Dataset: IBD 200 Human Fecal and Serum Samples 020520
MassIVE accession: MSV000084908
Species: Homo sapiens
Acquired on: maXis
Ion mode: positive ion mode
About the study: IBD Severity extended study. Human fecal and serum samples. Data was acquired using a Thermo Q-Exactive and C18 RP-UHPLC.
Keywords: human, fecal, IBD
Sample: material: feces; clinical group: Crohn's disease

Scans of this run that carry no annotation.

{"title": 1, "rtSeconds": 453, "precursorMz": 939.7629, "m_z": [323.254, 339.225, 345.236, 357.231, 358.233, 375.240, 639.487, 640.492, 641.492, 642.495, 643.484, 644.007], "abundance": [2, 2, 6, 9, 1, 4, 100, 41, 10, 1, 1, 2]}

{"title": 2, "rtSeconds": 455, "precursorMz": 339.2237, "m_z": [56.967, 80.947, 128.990, 185.013, 208.061, 321.209, 322.209, 339.220], "abundance": [7, 5, 7, 9, 5, 66, 21, 100]}

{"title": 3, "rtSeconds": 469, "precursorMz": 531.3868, "m_z": [240.949, 343.208, 449.248, 531.387], "abundance": [5, 6, 5, 100]}

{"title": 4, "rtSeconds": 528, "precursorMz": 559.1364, "m_z": [209.078, 223.061, 283.046, 355.068, 357.106, 559.132], "abundance": [6, 5, 5, 5, 4, 100]}

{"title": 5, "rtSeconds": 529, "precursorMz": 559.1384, "m_z": [225.061, 299.050, 301.063], "abundance": [100, 64, 65]}

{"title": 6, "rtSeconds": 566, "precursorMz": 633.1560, "m_z": [184.886, 189.055, 303.195, 355.077, 357.064, 361.023, 629.456, 633.148], "abundance": [7, 4, 4, 5, 5, 5, 4, 100]}

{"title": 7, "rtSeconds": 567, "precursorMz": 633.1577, "m_z": [123.042, 223.063, 224.062, 225.045, 295.116, 301.059, 319.011, 355.068, 356.070, 357.071, 358.063, 361.019, 431.339, 633.149], "abundance": [1, 2, 1, 1, 1, 1, 1, 2, 2, 3, 2, 1, 1, 100]}

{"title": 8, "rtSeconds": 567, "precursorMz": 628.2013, "m_z": [73.046, 91.057, 149.046, 167.051, 184.888, 223.063, 224.063, 225.054, 266.999, 281.052, 285.010, 299.061, 300.068, 341.014, 342.776, 355.068, 356.069, 357.066, 359.024, 371.099, 372.105, 625.032], "abundance": [11, 7, 16, 7, 8, 35, 9, 13, 7, 13, 46, 36, 16, 11, 6, 100, 28, 24, 23, 13, 10, 10]}

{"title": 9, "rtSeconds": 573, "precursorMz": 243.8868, "m_z": [83.061, 95.087, 107.060, 115.964, 124.086, 133.975, 139.989, 144.054, 145.966, 148.085, 174.859, 192.870, 194.870, 202.864, 210.885, 228.891, 238.881], "abundance": [5, 7, 10, 10, 100, 6, 5, 8, 5, 18, 5, 10, 5, 6, 10, 10, 11]}

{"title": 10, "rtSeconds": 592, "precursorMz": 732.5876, "m_z": [107.969, 158.081, 231.180, 238.148, 239.183, 284.814, 311.280, 339.263, 340.267, 414.300, 415.301, 416.301, 688.473], "abundance": [6, 13, 6, 8, 7, 6, 5, 13, 7, 100, 35, 12, 5]}

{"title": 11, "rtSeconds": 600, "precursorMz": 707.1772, "m_z": [82.946, 356.073, 430.085, 707.168], "abundance": [5, 6, 5, 100]}

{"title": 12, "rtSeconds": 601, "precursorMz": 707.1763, "m_z": [123.041, 175.033, 184.889, 223.063, 224.065, 242.842, 249.145, 276.941, 281.052, 284.817, 299.063, 301.060, 355.071, 356.070, 357.070, 360.034, 369.146, 371.099, 372.098, 429.111, 432.085, 707.169], "abundance": [2, 1, 2, 2, 1, 1, 1, 1, 1, 1, 3, 1, 6, 1, 4, 1, 1, 1, 2, 1, 2, 100]}

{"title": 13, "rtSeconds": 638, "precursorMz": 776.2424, "m_z": [149.045, 223.063, 281.053, 297.078, 299.060, 300.058, 309.131, 341.023, 355.069, 356.070, 359.025, 360.033, 371.103, 372.104, 373.098, 374.100, 415.048, 429.095, 445.115, 446.132, 447.109, 503.101], "abundance": [18, 45, 14, 8, 38, 17, 9, 12, 100, 38, 22, 9, 59, 31, 14, 11, 10, 28, 14, 11, 13, 14]}

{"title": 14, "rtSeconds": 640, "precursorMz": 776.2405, "m_z": [73.047, 149.043, 223.063, 281.049, 297.082, 299.060, 300.060, 341.015, 355.070, 356.069, 357.065, 358.064, 359.029, 360.030, 371.102, 372.100, 373.102, 429.086, 430.091, 431.090, 445.120, 446.118], "abundance": [10, 15, 40, 21, 24, 45, 14, 10, 100, 24, 31, 14, 43, 10, 84, 23, 19, 42, 21, 11, 20, 11]}

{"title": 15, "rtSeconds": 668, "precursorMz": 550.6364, "m_z": [209.079, 230.078, 323.146, 329.147, 550.633], "abundance": [5, 4, 7, 4, 100]}

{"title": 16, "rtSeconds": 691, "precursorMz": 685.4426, "m_z": [124.087, 158.963, 197.077, 216.919, 226.949, 278.180, 305.130, 330.842, 352.801, 352.978, 683.317, 683.365, 683.485, 685.434], "abundance": [6, 11, 6, 5, 19, 5, 6, 7, 7, 6, 6, 6, 7, 100]}

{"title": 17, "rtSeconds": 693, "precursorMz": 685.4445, "m_z": [90.976, 107.968, 177.089, 209.078, 216.924, 218.918, 226.949, 242.839, 367.169, 519.249, 685.438], "abundance": [9, 6, 7, 5, 7, 5, 14, 5, 7, 5, 100]}

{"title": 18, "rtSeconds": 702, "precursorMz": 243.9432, "m_z": [92.948, 124.087, 133.975, 148.086, 165.120], "abundance": [5, 100, 16, 17, 7]}

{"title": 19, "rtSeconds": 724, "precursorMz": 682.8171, "m_z": [158.962, 206.896, 216.924, 226.952, 243.943, 280.888, 288.026, 352.901, 385.189, 679.708, 680.409], "abundance": [57, 41, 41, 100, 34, 38, 33, 51, 57, 41, 32]}

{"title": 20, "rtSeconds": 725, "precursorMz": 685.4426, "m_z": [64.984, 90.978, 107.965, 147.998, 175.952, 183.063, 188.046, 216.922, 226.951, 245.115, 269.139, 311.150, 355.178, 415.986, 683.445, 685.433], "abundance": [5, 6, 7, 6, 5, 8, 5, 11, 16, 6, 8, 5, 9, 5, 6, 100]}

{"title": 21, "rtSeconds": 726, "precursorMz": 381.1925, "m_z": [80.949, 90.977, 107.966, 115.963, 121.060, 123.041, 123.080, 164.078, 179.066, 179.103, 184.886, 193.082, 195.096, 205.082, 221.115, 223.091, 255.119, 307.151, 315.191, 379.171, 379.204, 381.188], "abundance": [68, 100, 42, 14, 19, 59, 15, 19, 20, 16, 22, 20, 17, 16, 16, 38, 28, 16, 22, 32, 15, 27]}

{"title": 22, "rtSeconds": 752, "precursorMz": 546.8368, "m_z": [80.947, 90.977, 107.968, 184.890, 193.093, 211.093, 216.920, 217.080, 218.921, 219.097, 298.345, 317.108, 359.129, 375.215], "abundance": [95, 91, 42, 43, 44, 42, 100, 59, 42, 39, 45, 43, 60, 42]}

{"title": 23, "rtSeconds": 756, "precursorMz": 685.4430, "m_z": [64.977, 90.977, 132.986, 158.962, 197.076, 200.951, 216.922, 226.949, 311.150, 374.822, 449.877, 627.575, 683.635, 685.437], "abundance": [7, 9, 5, 5, 5, 5, 11, 20, 5, 5, 6, 5, 15, 100]}

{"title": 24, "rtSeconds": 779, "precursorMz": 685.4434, "m_z": [158.962, 216.923, 218.921, 226.953, 243.947, 342.871, 683.648, 685.434], "abundance": [2, 12, 4, 7, 3, 3, 2, 100]}

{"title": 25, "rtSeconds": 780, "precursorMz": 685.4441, "m_z": [90.976, 123.042, 158.964, 200.953, 216.925, 226.950, 685.438], "abundance": [3, 2, 3, 3, 6, 5, 100]}

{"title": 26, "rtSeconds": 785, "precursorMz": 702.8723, "m_z": [90.977, 158.961, 200.951, 216.922, 226.952, 227.951, 294.933, 310.935, 362.928, 430.910, 663.447], "abundance": [6, 16, 11, 18, 100, 4, 6, 5, 19, 10, 5]}

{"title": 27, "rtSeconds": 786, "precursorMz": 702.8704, "m_z": [90.979, 158.963, 200.950, 216.920, 218.918, 226.951, 227.953, 294.940, 362.850, 362.927, 430.912, 618.945, 700.565], "abundance": [11, 8, 6, 4, 4, 100, 6, 4, 3, 23, 11, 3, 3]}

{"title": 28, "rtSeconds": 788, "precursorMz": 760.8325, "m_z": [90.977, 101.071, 158.963, 200.953, 216.923, 218.919, 226.951, 228.957, 294.935, 336.925, 352.897, 354.894, 362.928, 363.929, 404.918, 420.883, 422.883, 423.884, 430.917, 458.818, 488.769, 556.861], "abundance": [10, 10, 13, 5, 33, 6, 100, 4, 7, 10, 28, 6, 20, 3, 7, 21, 15, 3, 9, 3, 3, 3]}

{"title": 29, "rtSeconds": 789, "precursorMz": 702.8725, "m_z": [64.978, 90.976, 158.963, 193.093, 216.926, 226.951, 228.961, 242.942, 294.868, 294.939, 362.926, 378.925, 430.911, 566.891], "abundance": [1, 8, 13, 1, 2, 100, 2, 1, 1, 8, 14, 1, 12, 1]}

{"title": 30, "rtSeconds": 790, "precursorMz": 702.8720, "m_z": [90.977, 158.964, 200.951, 216.919, 224.970, 226.951, 227.955, 228.955, 242.925, 291.913, 292.963, 294.942, 298.866, 362.925, 363.928, 430.912, 498.896], "abundance": [4, 17, 1, 2, 1, 100, 3, 3, 1, 1, 1, 6, 1, 20, 1, 10, 3]}

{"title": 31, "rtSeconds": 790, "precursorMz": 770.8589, "m_z": [90.978, 158.963, 160.969, 166.056, 200.952, 216.922, 226.950, 227.955, 242.932, 294.941, 306.897, 362.858, 362.925, 363.929, 366.935, 404.918, 420.893, 430.913, 431.914, 498.900, 566.887, 634.877], "abundance": [4, 11, 2, 2, 3, 4, 100, 4, 2, 10, 2, 2, 39, 7, 2, 2, 3, 33, 2, 4, 2, 2]}
